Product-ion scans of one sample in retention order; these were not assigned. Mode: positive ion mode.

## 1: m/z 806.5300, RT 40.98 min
| 184.0350 | 22 |;
| 504.1641 | 8 |;
| 505.1384 | 9 |;
| 533.5422 | 18 |;
| 589.5720 | 12 |;
| 607.4949 | 100 |;
| 621.4821 | 25 |;
| 625.5569 | 12 |;
| 665.6727 | 12 |;
| 694.5905 | 9 |;
| 705.6133 | 14 |;
| 719.5524 | 12 |;
| 743.2766 | 10 |;
| 788.5609 | 38 |

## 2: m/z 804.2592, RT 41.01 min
| 183.9709 | 52 |;
| 281.0605 | 34 |;
| 355.0661 | 39 |;
| 371.1375 | 26 |;
| 429.1189 | 44 |;
| 444.2861 | 29 |;
| 445.0764 | 30 |;
| 503.1454 | 47 |;
| 519.0310 | 37 |;
| 619.5614 | 100 |;
| 741.1443 | 39 |;
| 745.5773 | 23 |;
| 785.7577 | 23 |;
| 786.7065 | 73 |

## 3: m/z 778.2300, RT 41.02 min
| 183.9542 | 100 |;
| 418.2472 | 19 |;
| 429.0788 | 9 |;
| 430.0545 | 9 |;
| 504.1916 | 12 |;
| 505.1559 | 35 |;
| 637.5070 | 14 |;
| 654.6951 | 11 |;
| 718.5198 | 9 |;
| 719.5206 | 30 |;
| 742.5305 | 13 |;
| 743.2028 | 65 |;
| 759.3816 | 11 |;
| 760.5969 | 23 |

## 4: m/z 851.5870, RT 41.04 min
| 324.2780 | 24 |;
| 385.2630 | 14 |;
| 496.3232 | 4 |;
| 566.3225 | 15 |;
| 607.5323 | 75 |;
| 666.6881 | 3 |;
| 793.6147 | 5 |;
| 806.5813 | 15 |;
| 833.6818 | 4 |;
| 851.5907 | 100 |

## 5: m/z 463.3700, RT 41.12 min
| 141.0581 | 42 |;
| 142.1477 | 32 |;
| 155.1111 | 28 |;
| 290.1564 | 48 |;
| 291.1234 | 42 |;
| 304.2443 | 39 |;
| 305.2330 | 50 |;
| 308.1999 | 33 |;
| 309.2423 | 36 |;
| 323.2865 | 29 |;
| 333.1116 | 29 |;
| 351.1833 | 73 |;
| 445.4574 | 63 |;
| 446.1431 | 100 |

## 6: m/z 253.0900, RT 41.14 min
| 121.0750 | 5 |;
| 135.0722 | 5 |;
| 147.0167 | 6 |;
| 169.0674 | 6 |;
| 177.0489 | 5 |;
| 179.0589 | 6 |;
| 193.0549 | 14 |;
| 194.9915 | 60 |;
| 197.1794 | 5 |;
| 207.1559 | 10 |;
| 210.9780 | 69 |;
| 217.2302 | 20 |;
| 225.1106 | 6 |;
| 235.1310 | 100 |

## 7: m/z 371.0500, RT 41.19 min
| 128.9783 | 16 |;
| 146.9440 | 13 |;
| 194.9662 | 21 |;
| 241.0973 | 18 |;
| 259.1278 | 44 |;
| 268.0938 | 4 |;
| 294.9720 | 12 |;
| 311.0661 | 7 |;
| 326.1531 | 5 |;
| 328.9918 | 100 |;
| 352.3045 | 5 |;
| 353.1923 | 28 |;
| 354.2083 | 4 |;
| 355.0511 | 39 |

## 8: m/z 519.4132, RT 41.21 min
| 201.2532 | 7 |;
| 281.1554 | 10 |;
| 318.2764 | 7 |;
| 341.3658 | 16 |;
| 392.2031 | 8 |;
| 393.2560 | 9 |;
| 429.1728 | 14 |;
| 456.5498 | 10 |;
| 459.4150 | 29 |;
| 474.3213 | 32 |;
| 500.5673 | 32 |;
| 501.4641 | 100 |;
| 502.4026 | 36 |;
| 503.2330 | 36 |

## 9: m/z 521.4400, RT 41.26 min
| 265.1923 | 20 |;
| 415.2921 | 6 |;
| 445.3886 | 7 |;
| 447.3212 | 7 |;
| 461.4203 | 33 |;
| 462.3948 | 13 |;
| 463.4731 | 17 |;
| 475.3648 | 10 |;
| 476.3958 | 41 |;
| 477.2481 | 6 |;
| 485.6903 | 8 |;
| 502.6777 | 10 |;
| 503.4028 | 100 |;
| 504.3028 | 55 |

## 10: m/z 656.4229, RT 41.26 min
| 118.0494 | 15 |;
| 443.1750 | 5 |;
| 499.2370 | 100 |;
| 555.2993 | 61 |;
| 611.3615 | 13 |

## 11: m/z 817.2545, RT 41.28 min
| 124.9989 | 7 |;
| 176.9924 | 5 |;
| 184.0723 | 100 |;
| 185.0759 | 10 |;
| 193.0366 | 19 |;
| 198.9731 | 59 |;
| 539.2767 | 3 |;
| 714.8222 | 3 |

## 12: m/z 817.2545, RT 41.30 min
| 184.1088 | 47 |;
| 198.9057 | 21 |;
| 561.3319 | 13 |;
| 600.6067 | 17 |;
| 624.6774 | 13 |;
| 625.5837 | 16 |;
| 631.6189 | 40 |;
| 632.5157 | 100 |;
| 645.4703 | 29 |;
| 756.7820 | 17 |;
| 757.6824 | 26 |;
| 758.6019 | 20 |;
| 798.6864 | 46 |;
| 799.6531 | 36 |

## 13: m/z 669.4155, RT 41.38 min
| 415.2361 | 9 |;
| 432.1642 | 25 |;
| 484.5477 | 21 |;
| 504.2342 | 14 |;
| 545.6589 | 9 |;
| 564.1232 | 36 |;
| 571.5564 | 34 |;
| 606.6468 | 9 |;
| 609.7044 | 12 |;
| 611.5065 | 22 |;
| 613.3849 | 100 |;
| 623.5190 | 8 |;
| 624.3878 | 38 |;
| 651.6201 | 22 |

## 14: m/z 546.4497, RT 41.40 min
| 361.2523 | 3 |;
| 441.2856 | 11 |;
| 446.1949 | 4 |;
| 447.4196 | 100 |;
| 448.3984 | 3 |;
| 459.3638 | 5 |;
| 483.3373 | 8 |;
| 486.4223 | 4 |;
| 488.4414 | 3 |;
| 493.3951 | 5 |;
| 501.3148 | 5 |;
| 528.3618 | 33 |;
| 529.3918 | 47 |

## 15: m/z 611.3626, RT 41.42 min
| 387.1130 | 4 |;
| 388.1161 | 6 |;
| 443.1749 | 17 |;
| 444.1783 | 41 |;
| 499.2375 | 25 |;
| 500.2407 | 100 |;
| 556.3022 | 4 |

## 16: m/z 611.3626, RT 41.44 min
| 500.2531 | 10 |;
| 555.3296 | 18 |;
| 556.2996 | 100 |

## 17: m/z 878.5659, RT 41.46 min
| 184.0258 | 100 |;
| 568.5291 | 5 |;
| 605.6272 | 3 |;
| 634.6489 | 9 |;
| 693.6493 | 4 |;
| 791.6074 | 11 |;
| 793.6005 | 6 |;
| 833.7999 | 3 |;
| 860.7512 | 9 |

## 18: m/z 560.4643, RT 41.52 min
| 152.1392 | 3 |;
| 331.3804 | 3 |;
| 439.0908 | 3 |;
| 461.3468 | 100 |;
| 462.4865 | 4 |;
| 486.3504 | 4 |;
| 497.2430 | 9 |;
| 515.4885 | 10 |;
| 524.6832 | 4 |;
| 542.4186 | 30 |;
| 543.4301 | 10 |

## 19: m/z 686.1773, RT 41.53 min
| 149.0442 | 23 |;
| 223.0629 | 21 |;
| 225.0421 | 28 |;
| 281.0496 | 27 |;
| 285.0083 | 43 |;
| 299.0604 | 28 |;
| 341.0171 | 27 |;
| 343.0144 | 18 |;
| 355.0682 | 100 |;
| 357.0667 | 23 |;
| 359.0277 | 46 |;
| 360.0263 | 22 |;
| 361.0256 | 45 |;
| 431.0827 | 21 |

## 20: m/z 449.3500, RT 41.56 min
| 85.1147 | 17 |;
| 99.1252 | 17 |;
| 141.0841 | 60 |;
| 142.0938 | 53 |;
| 143.0615 | 11 |;
| 148.9573 | 11 |;
| 149.9762 | 8 |;
| 289.2184 | 36 |;
| 290.1646 | 81 |;
| 291.1142 | 100 |;
| 308.1784 | 24 |;
| 309.1683 | 29 |;
| 389.2759 | 7 |;
| 431.3550 | 16 |

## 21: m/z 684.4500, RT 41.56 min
| 149.0441 | 27 |;
| 184.0723 | 20 |;
| 221.0832 | 45 |;
| 225.0417 | 24 |;
| 239.0941 | 20 |;
| 285.0082 | 16 |;
| 299.0597 | 17 |;
| 341.0164 | 74 |;
| 355.0682 | 84 |;
| 359.0269 | 100 |;
| 400.9817 | 13 |;
| 429.0869 | 74 |;
| 499.2371 | 25 |;
| 555.2993 | 30 |

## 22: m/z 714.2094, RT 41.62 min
| 154.9897 | 25 |;
| 210.9542 | 27 |;
| 265.2370 | 43 |;
| 303.3104 | 25 |;
| 355.0677 | 76 |;
| 371.0863 | 92 |;
| 375.2975 | 59 |;
| 393.2397 | 69 |;
| 401.2297 | 21 |;
| 419.4176 | 23 |;
| 449.2739 | 19 |;
| 577.5591 | 100 |;
| 578.5587 | 46 |;
| 669.3273 | 50 |

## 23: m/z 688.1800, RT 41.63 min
| 223.0625 | 31 |;
| 225.0421 | 14 |;
| 281.0490 | 18 |;
| 285.0075 | 26 |;
| 286.0101 | 13 |;
| 287.0069 | 20 |;
| 299.0605 | 23 |;
| 301.0573 | 16 |;
| 343.0126 | 11 |;
| 355.0685 | 89 |;
| 356.0684 | 52 |;
| 357.0658 | 100 |;
| 361.0242 | 13 |;
| 431.0824 | 11 |

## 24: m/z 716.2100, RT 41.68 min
| 183.9610 | 100 |;
| 355.1993 | 60 |;
| 356.1435 | 55 |;
| 357.0157 | 92 |;
| 371.1169 | 84 |;
| 372.1991 | 49 |;
| 373.1916 | 60 |;
| 579.6406 | 32 |;
| 609.3019 | 32 |;
| 657.4294 | 45 |;
| 671.6877 | 33 |;
| 697.8022 | 57 |;
| 698.7067 | 75 |;
| 699.6350 | 42 |

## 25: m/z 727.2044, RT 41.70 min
| 183.9920 | 5 |;
| 586.5037 | 4 |;
| 607.5930 | 13 |;
| 629.5900 | 100 |;
| 630.8490 | 4 |;
| 664.5928 | 3 |;
| 666.6403 | 4 |;
| 667.4199 | 23 |;
| 668.4965 | 15 |;
| 681.5887 | 6 |;
| 682.5698 | 18 |;
| 708.7104 | 5 |;
| 709.5203 | 4 |;
| 710.2856 | 5 |

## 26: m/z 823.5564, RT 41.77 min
| 104.1063 | 12 |;
| 150.9895 | 5 |;
| 165.0333 | 4 |;
| 184.0724 | 100 |;
| 185.0753 | 10 |;
| 190.7909 | 5 |;
| 222.0124 | 19 |;
| 229.7728 | 5 |;
| 305.9793 | 82 |;
| 309.2227 | 5 |;
| 611.0923 | 5 |;
| 640.5014 | 6 |;
| 699.0279 | 5 |;
| 795.1802 | 5 |

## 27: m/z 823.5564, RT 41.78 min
| 183.8900 | 14 |;
| 305.9542 | 31 |;
| 609.7815 | 15 |;
| 624.6456 | 19 |;
| 628.8038 | 39 |;
| 638.6389 | 34 |;
| 722.7734 | 14 |;
| 749.5446 | 17 |;
| 763.5557 | 21 |;
| 764.6697 | 26 |;
| 787.6206 | 26 |;
| 804.6376 | 27 |;
| 805.6562 | 100 |;
| 806.7239 | 17 |

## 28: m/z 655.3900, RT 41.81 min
| 194.9713 | 100 |;
| 353.2142 | 24 |;
| 470.4681 | 28 |;
| 475.5710 | 33 |;
| 483.2965 | 31 |;
| 579.4041 | 27 |;
| 592.5005 | 35 |;
| 595.3519 | 56 |;
| 597.5144 | 74 |;
| 599.3153 | 99 |;
| 610.5374 | 33 |;
| 620.3868 | 23 |;
| 637.4435 | 92 |;
| 638.3924 | 65 |

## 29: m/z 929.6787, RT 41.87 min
| 287.0232 | 97 |;
| 483.5106 | 52 |;
| 575.4574 | 38 |;
| 623.8179 | 49 |;
| 624.4849 | 32 |;
| 651.3667 | 52 |;
| 783.6285 | 37 |;
| 842.6000 | 59 |;
| 844.5784 | 67 |;
| 869.7010 | 36 |;
| 870.6322 | 31 |;
| 871.4233 | 44 |;
| 911.7831 | 100 |;
| 912.6777 | 39 |

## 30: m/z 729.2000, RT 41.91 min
| 183.9940 | 100 |;
| 185.0251 | 12 |;
| 321.2835 | 4 |;
| 545.6739 | 4 |;
| 546.6111 | 3 |;
| 608.0934 | 3 |;
| 630.6638 | 29 |;
| 631.6689 | 36 |;
| 641.3822 | 4 |;
| 668.6583 | 4 |;
| 669.5229 | 41 |;
| 670.6301 | 19 |;
| 710.4928 | 7 |;
| 711.5291 | 29 |

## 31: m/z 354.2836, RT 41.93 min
| 103.0506 | 100 |;
| 175.0521 | 77 |;
| 266.9991 | 5 |;
| 309.2808 | 3 |;
| 336.3581 | 8 |;
| 337.1810 | 30 |

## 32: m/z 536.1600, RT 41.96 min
| 147.0651 | 4 |;
| 149.0442 | 56 |;
| 167.0546 | 13 |;
| 221.0833 | 12 |;
| 223.0625 | 9 |;
| 225.0418 | 5 |;
| 239.0939 | 5 |;
| 281.0499 | 76 |;
| 299.0605 | 100 |;
| 326.9639 | 7 |;
| 341.0162 | 10 |;
| 344.9748 | 29 |;
| 359.0270 | 15 |;
| 415.0348 | 36 |

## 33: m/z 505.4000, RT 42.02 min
| 281.0676 | 31 |;
| 283.0479 | 45 |;
| 307.3135 | 13 |;
| 341.3076 | 11 |;
| 391.3279 | 11 |;
| 417.3511 | 22 |;
| 445.2874 | 12 |;
| 447.3381 | 29 |;
| 460.4914 | 100 |;
| 469.3779 | 19 |;
| 487.2590 | 93 |;
| 488.3646 | 32 |;
| 489.1454 | 30 |;
| 496.9990 | 13 |

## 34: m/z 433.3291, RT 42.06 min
| 99.0661 | 12 |;
| 127.0661 | 61 |;
| 141.0771 | 64 |;
| 148.9656 | 22 |;
| 210.9915 | 4 |;
| 275.0641 | 100 |;
| 289.0859 | 92 |;
| 293.1920 | 30 |;
| 307.1846 | 23 |;
| 320.9686 | 28 |;
| 322.9328 | 24 |;
| 415.1913 | 16 |;
| 416.2531 | 6 |

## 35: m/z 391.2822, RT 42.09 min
| 71.0843 | 10 |;
| 113.0786 | 32 |;
| 148.9804 | 100 |;
| 166.9909 | 22 |;
| 261.0410 | 22 |;
| 279.1201 | 92 |;
| 279.9548 | 3 |;
| 373.3602 | 8 |

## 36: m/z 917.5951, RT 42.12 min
| 219.2437 | 45 |;
| 469.3169 | 40 |;
| 470.3956 | 100 |;
| 471.4120 | 21 |;
| 564.3389 | 38 |;
| 611.5549 | 18 |;
| 612.6322 | 38 |;
| 629.7103 | 19 |;
| 743.5321 | 33 |;
| 772.6620 | 26 |;
| 799.5360 | 88 |;
| 857.5707 | 26 |;
| 882.6810 | 19 |;
| 899.7043 | 26 |

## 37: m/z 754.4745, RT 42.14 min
| 183.9673 | 100 |;
| 189.0504 | 10 |;
| 219.0893 | 60 |;
| 295.1021 | 9 |;
| 474.1458 | 45 |;
| 530.2860 | 46 |;
| 571.5453 | 11 |;
| 586.3917 | 30 |;
| 642.3929 | 40 |;
| 656.6047 | 13 |;
| 667.3420 | 6 |;
| 695.4264 | 62 |;
| 698.2883 | 17 |;
| 736.5349 | 13 |

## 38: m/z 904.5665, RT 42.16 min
| 286.9999 | 20 |;
| 583.7318 | 6 |;
| 599.5484 | 100 |;
| 603.5319 | 10 |;
| 627.5640 | 6 |;
| 719.5385 | 9 |;
| 764.3022 | 7 |;
| 817.7012 | 26 |;
| 819.6382 | 30 |;
| 822.2025 | 8 |;
| 845.0378 | 6 |;
| 846.7065 | 25 |;
| 886.5979 | 31 |;
| 887.6697 | 13 |

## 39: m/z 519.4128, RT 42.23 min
| 281.1377 | 32 |;
| 325.2373 | 11 |;
| 357.1310 | 12 |;
| 415.3798 | 19 |;
| 443.3017 | 17 |;
| 445.3531 | 10 |;
| 456.3643 | 10 |;
| 459.2560 | 30 |;
| 474.2644 | 50 |;
| 483.4570 | 12 |;
| 491.4268 | 19 |;
| 500.5682 | 82 |;
| 501.5029 | 100 |;
| 502.2879 | 13 |

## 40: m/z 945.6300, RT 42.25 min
| 219.2054 | 29 |;
| 261.1602 | 14 |;
| 279.1055 | 30 |;
| 362.1505 | 25 |;
| 464.2992 | 6 |;
| 524.2076 | 6 |;
| 564.4752 | 10 |;
| 579.3870 | 10 |;
| 624.4590 | 100 |;
| 725.5358 | 11 |;
| 783.7687 | 6 |;
| 799.6002 | 19 |;
| 844.5862 | 5 |;
| 927.7065 | 7 |

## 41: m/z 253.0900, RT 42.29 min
| 123.0730 | 6 |;
| 125.0731 | 5 |;
| 127.1331 | 6 |;
| 153.1172 | 4 |;
| 165.1310 | 7 |;
| 179.0716 | 5 |;
| 193.0720 | 14 |;
| 194.9738 | 73 |;
| 207.2226 | 19 |;
| 210.9092 | 100 |;
| 217.1699 | 15 |;
| 225.2257 | 6 |;
| 235.1835 | 91 |;
| 236.2097 | 6 |

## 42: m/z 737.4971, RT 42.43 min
| 102.9155 | 3 |;
| 118.0493 | 42 |;
| 182.8032 | 4 |;
| 184.0722 | 100 |;
| 185.0758 | 25 |;
| 186.0761 | 16 |;
| 187.0802 | 5 |;
| 240.1611 | 4 |;
| 291.2300 | 7 |;
| 292.2335 | 5 |;
| 541.7591 | 4 |

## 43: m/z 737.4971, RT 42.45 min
| 183.9651 | 22 |;
| 185.0538 | 6 |;
| 186.1158 | 6 |;
| 311.3176 | 5 |;
| 355.3086 | 5 |;
| 565.6046 | 5 |;
| 595.6277 | 8 |;
| 596.4896 | 100 |;
| 619.5542 | 7 |;
| 620.5948 | 30 |;
| 639.6436 | 7 |;
| 674.6742 | 5 |;
| 692.6565 | 8 |;
| 719.4587 | 21 |

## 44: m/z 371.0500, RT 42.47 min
| 129.0089 | 12 |;
| 147.0529 | 10 |;
| 195.0140 | 22 |;
| 241.0737 | 16 |;
| 259.1460 | 37 |;
| 295.0394 | 10 |;
| 310.9767 | 10 |;
| 325.3116 | 3 |;
| 329.0020 | 100 |;
| 353.1421 | 25 |;
| 354.4127 | 3 |;
| 355.0856 | 22 |

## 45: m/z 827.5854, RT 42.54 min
| 102.0546 | 100 |;
| 146.9810 | 11 |;
| 184.0723 | 48 |;
| 198.9731 | 14 |;
| 243.9945 | 78 |;
| 284.0255 | 12 |;
| 500.2737 | 10 |;
| 522.2539 | 15 |;
| 644.4690 | 19 |;
| 725.4479 | 14 |;
| 767.4727 | 26 |;
| 769.4819 | 11 |;
| 794.4656 | 48 |;
| 795.4702 | 22 |

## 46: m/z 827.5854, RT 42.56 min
| 324.2630 | 27 |;
| 361.2363 | 14 |;
| 496.2933 | 6 |;
| 542.2762 | 28 |;
| 583.5151 | 100 |;
| 767.5488 | 10 |;
| 768.4963 | 8 |;
| 769.5387 | 3 |;
| 782.4371 | 25 |;
| 809.5518 | 8 |

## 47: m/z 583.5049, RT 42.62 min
| 203.1967 | 9 |;
| 269.1708 | 18 |;
| 279.2723 | 100 |;
| 285.2679 | 32 |;
| 425.4672 | 9 |;
| 491.5704 | 36 |;
| 509.4794 | 25 |;
| 520.5311 | 13 |;
| 525.3569 | 14 |;
| 527.2401 | 11 |;
| 538.5387 | 9 |;
| 547.4671 | 12 |;
| 565.5029 | 93 |;
| 566.5221 | 11 |

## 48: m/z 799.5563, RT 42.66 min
| 169.9506 | 4 |;
| 172.7895 | 4 |;
| 184.0722 | 88 |;
| 185.0758 | 6 |;
| 193.0361 | 100 |;
| 203.7856 | 3 |;
| 219.1729 | 38 |;
| 234.1613 | 11 |;
| 288.2710 | 4 |;
| 307.1150 | 12 |;
| 363.1766 | 31 |;
| 637.9374 | 3 |;
| 654.9262 | 3 |;
| 710.8884 | 4 |

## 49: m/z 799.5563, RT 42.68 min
| 184.0423 | 16 |;
| 192.9984 | 15 |;
| 363.2578 | 23 |;
| 525.4136 | 18 |;
| 581.4422 | 65 |;
| 607.6005 | 88 |;
| 614.5784 | 27 |;
| 658.6300 | 13 |;
| 687.5327 | 17 |;
| 740.7123 | 27 |;
| 741.6062 | 22 |;
| 743.5291 | 100 |;
| 764.0138 | 16 |;
| 781.5883 | 57 |

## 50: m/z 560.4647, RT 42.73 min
| 251.2608 | 5 |;
| 361.3542 | 11 |;
| 427.2744 | 9 |;
| 430.2673 | 8 |;
| 461.4029 | 100 |;
| 479.2872 | 8 |;
| 497.4876 | 12 |;
| 498.2725 | 6 |;
| 500.4250 | 7 |;
| 502.5128 | 17 |;
| 515.2840 | 26 |;
| 524.3334 | 7 |;
| 542.4694 | 56 |;
| 543.4135 | 21 |

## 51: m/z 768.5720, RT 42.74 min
| 95.0854 | 4 |;
| 109.1008 | 4 |;
| 184.0725 | 11 |;
| 198.9733 | 100 |;
| 199.9767 | 7 |;
| 216.9839 | 8 |;
| 239.2360 | 8 |;
| 301.2096 | 3 |;
| 313.2724 | 12 |;
| 489.2563 | 6 |;
| 490.2589 | 7 |;
| 511.2383 | 6 |;
| 512.2425 | 7 |;
| 551.5007 | 88 |

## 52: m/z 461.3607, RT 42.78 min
| 83.0906 | 4 |;
| 85.1224 | 25 |;
| 99.1235 | 31 |;
| 113.0956 | 9 |;
| 141.0901 | 67 |;
| 148.9924 | 12 |;
| 155.0974 | 65 |;
| 289.1165 | 100 |;
| 303.1747 | 81 |;
| 307.1729 | 32 |;
| 321.2341 | 27 |

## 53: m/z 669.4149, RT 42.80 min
| 369.1974 | 19 |;
| 432.1215 | 27 |;
| 484.3876 | 15 |;
| 504.1253 | 15 |;
| 564.1429 | 66 |;
| 571.4792 | 35 |;
| 605.5675 | 16 |;
| 606.5442 | 13 |;
| 611.4632 | 59 |;
| 613.3630 | 100 |;
| 623.7505 | 15 |;
| 624.4470 | 29 |;
| 650.7208 | 17 |;
| 651.4625 | 20 |

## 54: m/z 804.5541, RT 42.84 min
| 184.0063 | 100 |;
| 221.9116 | 29 |;
| 564.3008 | 6 |;
| 583.5128 | 6 |;
| 605.5247 | 6 |;
| 619.6481 | 14 |;
| 703.5038 | 31 |;
| 786.6865 | 7 |

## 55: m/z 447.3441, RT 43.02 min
| 99.1009 | 15 |;
| 141.0512 | 61 |;
| 148.9888 | 7 |;
| 287.7639 | 3 |;
| 289.1127 | 100 |;
| 307.1771 | 32 |

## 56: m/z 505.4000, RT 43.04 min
| 281.1275 | 37 |;
| 282.0941 | 45 |;
| 283.2199 | 50 |;
| 408.4062 | 22 |;
| 416.9029 | 26 |;
| 442.3940 | 24 |;
| 447.4151 | 50 |;
| 459.3243 | 36 |;
| 460.3554 | 100 |;
| 469.4347 | 23 |;
| 470.3468 | 27 |;
| 487.4566 | 96 |;
| 488.3341 | 60 |;
| 489.0314 | 30 |

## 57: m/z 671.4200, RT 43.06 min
| 476.1043 | 10 |;
| 551.6428 | 20 |;
| 564.4374 | 12 |;
| 566.3116 | 11 |;
| 573.4605 | 59 |;
| 595.4812 | 10 |;
| 608.4872 | 18 |;
| 611.4768 | 12 |;
| 612.5224 | 100 |;
| 613.3305 | 22 |;
| 626.5087 | 37 |;
| 652.6607 | 13 |;
| 653.4990 | 21 |;
| 654.3701 | 17 |

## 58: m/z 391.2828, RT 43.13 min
| 71.0803 | 13 |;
| 113.1043 | 32 |;
| 148.9921 | 100 |;
| 167.0031 | 20 |;
| 261.0382 | 19 |;
| 279.1059 | 96 |;
| 373.3875 | 7 |

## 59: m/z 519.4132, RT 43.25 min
| 195.0083 | 12 |;
| 280.9753 | 12 |;
| 389.4541 | 12 |;
| 443.2775 | 9 |;
| 456.3406 | 28 |;
| 459.4474 | 13 |;
| 461.4127 | 26 |;
| 463.4665 | 10 |;
| 473.7888 | 23 |;
| 474.3947 | 68 |;
| 475.1761 | 10 |;
| 501.2595 | 100 |;
| 502.4364 | 23 |;
| 503.1874 | 9 |

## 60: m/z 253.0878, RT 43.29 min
| 59.0703 | 49 |;
| 123.1305 | 7 |;
| 165.1464 | 7 |;
| 168.9985 | 7 |;
| 175.1213 | 5 |;
| 179.1330 | 4 |;
| 193.1428 | 21 |;
| 195.0934 | 79 |;
| 197.1487 | 9 |;
| 207.1995 | 10 |;
| 210.9622 | 100 |;
| 217.1569 | 30 |;
| 225.1725 | 5 |;
| 235.2589 | 93 |

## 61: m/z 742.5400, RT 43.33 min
| 184.0562 | 31 |;
| 524.3788 | 7 |;
| 557.4858 | 8 |;
| 563.4132 | 9 |;
| 601.5835 | 61 |;
| 611.5227 | 10 |;
| 644.5754 | 38 |;
| 663.7103 | 8 |;
| 683.5203 | 100 |;
| 684.5907 | 14 |;
| 697.6077 | 42 |;
| 707.4728 | 10 |;
| 724.6078 | 50 |;
| 725.5398 | 15 |

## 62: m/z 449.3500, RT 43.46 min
| 99.0814 | 25 |;
| 141.1100 | 81 |;
| 142.0871 | 75 |;
| 143.1076 | 17 |;
| 289.1110 | 40 |;
| 290.1569 | 89 |;
| 291.1252 | 100 |;
| 307.1896 | 14 |;
| 308.1627 | 38 |;
| 309.2526 | 31 |;
| 313.3188 | 20 |;
| 404.2538 | 20 |;
| 431.3367 | 53 |;
| 433.1072 | 14 |

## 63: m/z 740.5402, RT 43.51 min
| 364.2136 | 7 |;
| 377.1517 | 11 |;
| 599.5546 | 19 |;
| 639.3861 | 10 |;
| 641.5715 | 4 |;
| 642.5592 | 10 |;
| 647.5148 | 20 |;
| 649.4921 | 6 |;
| 666.4061 | 4 |;
| 677.4987 | 8 |;
| 681.4955 | 5 |;
| 695.4127 | 100 |;
| 722.5563 | 24 |;
| 723.4230 | 9 |

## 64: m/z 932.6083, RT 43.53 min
| 286.9889 | 100 |;
| 287.9925 | 14 |;
| 304.9993 | 4 |

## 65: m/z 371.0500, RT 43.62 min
| 129.0193 | 9 |;
| 146.9953 | 8 |;
| 194.9665 | 25 |;
| 237.0977 | 3 |;
| 241.1224 | 9 |;
| 259.1335 | 29 |;
| 294.9527 | 13 |;
| 311.0395 | 11 |;
| 313.0507 | 3 |;
| 325.1891 | 4 |;
| 326.2256 | 4 |;
| 328.9879 | 100 |;
| 353.0834 | 22 |;
| 355.0791 | 20 |

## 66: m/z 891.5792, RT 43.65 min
| 219.2373 | 29 |;
| 564.3711 | 37 |;
| 592.5341 | 31 |;
| 628.6072 | 100 |;
| 631.5117 | 28 |;
| 633.8583 | 31 |;
| 706.8004 | 42 |;
| 799.6433 | 60 |;
| 804.6434 | 35 |;
| 809.6606 | 30 |;
| 831.6019 | 60 |;
| 859.6769 | 34 |;
| 873.4078 | 60 |;
| 874.0371 | 30 |

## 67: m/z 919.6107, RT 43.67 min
| 219.1438 | 13 |;
| 346.1827 | 4 |;
| 564.4074 | 8 |;
| 579.3669 | 6 |;
| 624.4915 | 100 |;
| 659.7592 | 5 |;
| 743.4969 | 3 |;
| 783.6531 | 4 |;
| 799.5652 | 13 |;
| 901.7322 | 8 |

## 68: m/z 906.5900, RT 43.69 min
| 281.0665 | 18 |;
| 286.9738 | 25 |;
| 340.9081 | 33 |;
| 355.1472 | 30 |;
| 429.0294 | 100 |;
| 577.6536 | 19 |;
| 591.6018 | 32 |;
| 633.5457 | 17 |;
| 721.6543 | 16 |;
| 843.6681 | 20 |;
| 848.6355 | 40 |;
| 887.9076 | 17 |;
| 888.7656 | 45 |;
| 889.7568 | 29 |

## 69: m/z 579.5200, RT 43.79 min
| 239.1829 | 36 |;
| 240.2831 | 39 |;
| 241.1452 | 16 |;
| 247.1729 | 12 |;
| 248.2210 | 23 |;
| 265.1917 | 57 |;
| 266.2039 | 100 |;
| 267.2115 | 42 |;
| 321.3286 | 10 |;
| 322.2736 | 19 |;
| 323.3105 | 18 |;
| 505.5527 | 23 |;
| 523.5180 | 11 |;
| 561.5312 | 10 |

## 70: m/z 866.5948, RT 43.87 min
| 258.1147 | 91 |;
| 551.4982 | 29 |;
| 579.5460 | 20 |;
| 609.6135 | 83 |;
| 652.6254 | 53 |;
| 681.6469 | 95 |;
| 765.7478 | 26 |;
| 803.4626 | 40 |;
| 808.5614 | 27 |;
| 821.5962 | 24 |;
| 834.6007 | 23 |;
| 848.5402 | 100 |;
| 849.6708 | 22 |;
| 866.6052 | 44 |

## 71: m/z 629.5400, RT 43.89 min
| 269.2602 | 5 |;
| 270.2938 | 4 |;
| 341.3176 | 48 |;
| 342.3083 | 100 |;
| 343.2921 | 64 |;
| 344.2572 | 3 |

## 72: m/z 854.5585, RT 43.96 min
| 184.0365 | 100 |;
| 350.4342 | 5 |;
| 351.4341 | 5 |;
| 542.3770 | 4 |;
| 543.4271 | 5 |;
| 568.4906 | 5 |;
| 609.6769 | 9 |;
| 610.6045 | 50 |;
| 669.6893 | 5 |;
| 794.6364 | 7 |;
| 809.6697 | 14 |;
| 836.6204 | 5 |

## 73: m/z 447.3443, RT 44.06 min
| 141.0729 | 65 |;
| 149.0626 | 7 |;
| 289.1180 | 100 |;
| 307.2055 | 34 |;
| 431.1406 | 9 |

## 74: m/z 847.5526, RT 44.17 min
| 184.1046 | 30 |;
| 565.3484 | 41 |;
| 591.6591 | 16 |;
| 603.4713 | 17 |;
| 662.6029 | 59 |;
| 675.7114 | 36 |;
| 772.9202 | 15 |;
| 787.6309 | 17 |;
| 788.4886 | 19 |;
| 802.6018 | 30 |;
| 811.2540 | 13 |;
| 812.8541 | 13 |;
| 829.6567 | 100 |;
| 830.8350 | 24 |

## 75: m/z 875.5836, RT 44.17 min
| 184.0724 | 11 |;
| 195.0355 | 7 |;
| 198.9748 | 7 |;
| 209.1158 | 9 |;
| 217.1571 | 9 |;
| 219.1732 | 100 |;
| 307.1151 | 18 |;
| 346.1786 | 7 |;
| 362.1760 | 7 |;
| 363.1768 | 20 |;
| 422.7069 | 7 |;
| 510.1454 | 6 |;
| 632.1439 | 6 |;
| 793.4918 | 25 |

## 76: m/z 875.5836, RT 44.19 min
| 219.1508 | 19 |;
| 346.1724 | 8 |;
| 362.1686 | 5 |;
| 524.3889 | 6 |;
| 564.4103 | 21 |;
| 579.4706 | 8 |;
| 624.4554 | 100 |;
| 742.5585 | 4 |;
| 743.5079 | 19 |;
| 783.6754 | 16 |;
| 793.6133 | 5 |;
| 799.5396 | 68 |;
| 828.5621 | 8 |;
| 857.5669 | 4 |

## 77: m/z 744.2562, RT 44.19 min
| 184.0722 | 100 |;
| 219.1731 | 17 |;
| 220.1773 | 10 |;
| 236.9564 | 4 |;
| 237.0768 | 7 |;
| 307.1145 | 51 |;
| 308.1169 | 22 |;
| 341.0162 | 7 |;
| 355.0670 | 14 |;
| 359.0252 | 11 |;
| 363.1753 | 5 |;
| 560.4904 | 9 |;
| 710.2280 | 5 |;
| 720.0196 | 5 |

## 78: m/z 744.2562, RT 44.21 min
| 281.0087 | 7 |;
| 355.0114 | 26 |;
| 371.0460 | 22 |;
| 429.0649 | 100 |;
| 445.0865 | 39 |;
| 519.2151 | 6 |;
| 525.3478 | 8 |;
| 526.3645 | 6 |;
| 651.0464 | 5 |;
| 667.0999 | 31 |;
| 681.1842 | 32 |;
| 684.5037 | 8 |;
| 687.3435 | 5 |;
| 688.3585 | 10 |

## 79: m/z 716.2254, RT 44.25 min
| 183.9731 | 4 |;
| 222.9332 | 3 |;
| 281.0251 | 6 |;
| 297.0196 | 8 |;
| 340.9630 | 4 |;
| 355.0269 | 23 |;
| 371.0664 | 24 |;
| 429.0663 | 100 |;
| 445.0793 | 41 |;
| 519.1985 | 7 |;
| 651.1310 | 8 |;
| 667.0438 | 60 |;
| 681.1698 | 47 |

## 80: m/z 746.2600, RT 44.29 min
| 355.0099 | 20 |;
| 356.1381 | 14 |;
| 357.1558 | 26 |;
| 371.0601 | 16 |;
| 373.0139 | 19 |;
| 429.1517 | 41 |;
| 430.1217 | 48 |;
| 431.0825 | 100 |;
| 445.1306 | 20 |;
| 446.1200 | 18 |;
| 447.0821 | 39 |;
| 575.5103 | 28 |;
| 669.0698 | 63 |;
| 683.2078 | 58 |

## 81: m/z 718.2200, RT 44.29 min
| 355.0524 | 17 |;
| 357.0180 | 19 |;
| 371.0128 | 18 |;
| 373.1424 | 14 |;
| 429.0795 | 42 |;
| 430.0584 | 34 |;
| 431.0551 | 100 |;
| 445.1819 | 23 |;
| 446.0274 | 17 |;
| 447.1599 | 44 |;
| 653.1194 | 19 |;
| 668.3937 | 23 |;
| 669.1720 | 90 |;
| 683.2333 | 85 |

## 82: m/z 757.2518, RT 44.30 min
| 124.9993 | 5 |;
| 146.9812 | 12 |;
| 184.0722 | 100 |;
| 185.0760 | 19 |;
| 186.0762 | 8 |;
| 260.1613 | 4 |;
| 365.9337 | 4 |;
| 428.2664 | 5 |;
| 497.8644 | 4 |;
| 606.4468 | 4 |

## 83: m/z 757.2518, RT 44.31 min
| 183.9897 | 89 |;
| 185.0311 | 25 |;
| 186.0120 | 10 |;
| 538.3910 | 8 |;
| 573.5471 | 13 |;
| 574.4288 | 8 |;
| 615.6725 | 9 |;
| 659.4899 | 9 |;
| 696.8270 | 11 |;
| 697.6022 | 100 |;
| 698.5399 | 66 |;
| 738.6885 | 20 |;
| 739.5541 | 24 |;
| 740.7094 | 8 |

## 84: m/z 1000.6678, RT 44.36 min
| 449.3082 | 27 |;
| 615.5905 | 30 |;
| 637.5421 | 68 |;
| 716.3665 | 31 |;
| 718.6946 | 30 |;
| 724.9478 | 37 |;
| 730.6787 | 44 |;
| 800.3054 | 29 |;
| 841.5873 | 32 |;
| 937.7344 | 49 |;
| 938.7289 | 31 |;
| 940.4399 | 31 |;
| 982.7660 | 100 |;
| 983.8871 | 41 |

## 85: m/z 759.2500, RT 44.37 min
| 184.0658 | 100 |;
| 184.9917 | 6 |;
| 265.1202 | 5 |;
| 281.0654 | 20 |;
| 281.9769 | 11 |;
| 341.1668 | 4 |;
| 355.2237 | 4 |;
| 356.0725 | 9 |;
| 430.2396 | 15 |;
| 503.1505 | 20 |;
| 504.2368 | 18 |;
| 699.5188 | 8 |;
| 740.7191 | 5 |;
| 741.6132 | 12 |

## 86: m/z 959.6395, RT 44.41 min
| 303.1804 | 20 |;
| 309.1127 | 27 |;
| 625.9080 | 20 |;
| 646.8229 | 26 |;
| 653.1123 | 23 |;
| 654.5385 | 100 |;
| 683.4946 | 42 |;
| 698.4872 | 29 |;
| 699.6484 | 86 |;
| 793.5123 | 20 |;
| 855.8643 | 19 |;
| 896.5927 | 22 |;
| 925.4601 | 19 |;
| 941.7225 | 98 |

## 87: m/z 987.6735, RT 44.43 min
| 219.0796 | 6 |;
| 362.1970 | 8 |;
| 564.2388 | 13 |;
| 579.3533 | 9 |;
| 624.4044 | 100 |;
| 627.6427 | 6 |;
| 628.5859 | 23 |;
| 743.3954 | 11 |;
| 767.5917 | 16 |;
| 783.5920 | 50 |;
| 787.5924 | 9 |;
| 799.5874 | 53 |;
| 828.6686 | 8 |;
| 929.7061 | 5 |

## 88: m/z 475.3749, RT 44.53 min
| 99.1139 | 40 |;
| 113.1208 | 28 |;
| 141.0671 | 71 |;
| 155.0312 | 50 |;
| 169.0618 | 32 |;
| 289.0444 | 83 |;
| 303.0449 | 100 |;
| 307.1497 | 70 |;
| 317.1634 | 37 |;
| 321.1516 | 72 |;
| 335.1445 | 57 |;
| 339.3472 | 31 |;
| 419.2002 | 28 |;
| 457.4361 | 28 |

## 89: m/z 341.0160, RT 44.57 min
| 95.0992 | 13 |;
| 109.1176 | 15 |;
| 123.0816 | 17 |;
| 137.1836 | 9 |;
| 249.2438 | 10 |;
| 265.3162 | 8 |;
| 267.2864 | 24 |;
| 281.2909 | 19 |;
| 285.2784 | 46 |;
| 295.2705 | 15 |;
| 322.2877 | 22 |;
| 323.2079 | 41 |;
| 324.9906 | 100 |;
| 326.0573 | 16 |

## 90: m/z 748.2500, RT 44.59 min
| 183.9988 | 100 |;
| 357.0784 | 35 |;
| 372.1389 | 25 |;
| 429.2490 | 22 |;
| 431.0650 | 92 |;
| 432.0742 | 45 |;
| 433.1607 | 100 |;
| 447.1174 | 34 |;
| 448.1859 | 22 |;
| 449.1271 | 37 |;
| 649.4703 | 26 |;
| 671.1775 | 89 |;
| 685.2386 | 85 |;
| 730.6543 | 48 |

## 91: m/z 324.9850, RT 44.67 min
| 123.0744 | 7 |;
| 139.1730 | 6 |;
| 237.1577 | 7 |;
| 251.2906 | 7 |;
| 264.1704 | 6 |;
| 265.1812 | 10 |;
| 267.1991 | 13 |;
| 279.2456 | 24 |;
| 280.3451 | 13 |;
| 289.2557 | 15 |;
| 297.1460 | 7 |;
| 306.2375 | 22 |;
| 307.1925 | 100 |;
| 307.9963 | 9 |

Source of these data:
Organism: Mus musculus
Mass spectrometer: LTQ Orbitrap Velos
Sample: method: lipidomics LC-MS/MS positive mode, LTQ Orbitrap Velos; time: 1 days; material: lung
Title: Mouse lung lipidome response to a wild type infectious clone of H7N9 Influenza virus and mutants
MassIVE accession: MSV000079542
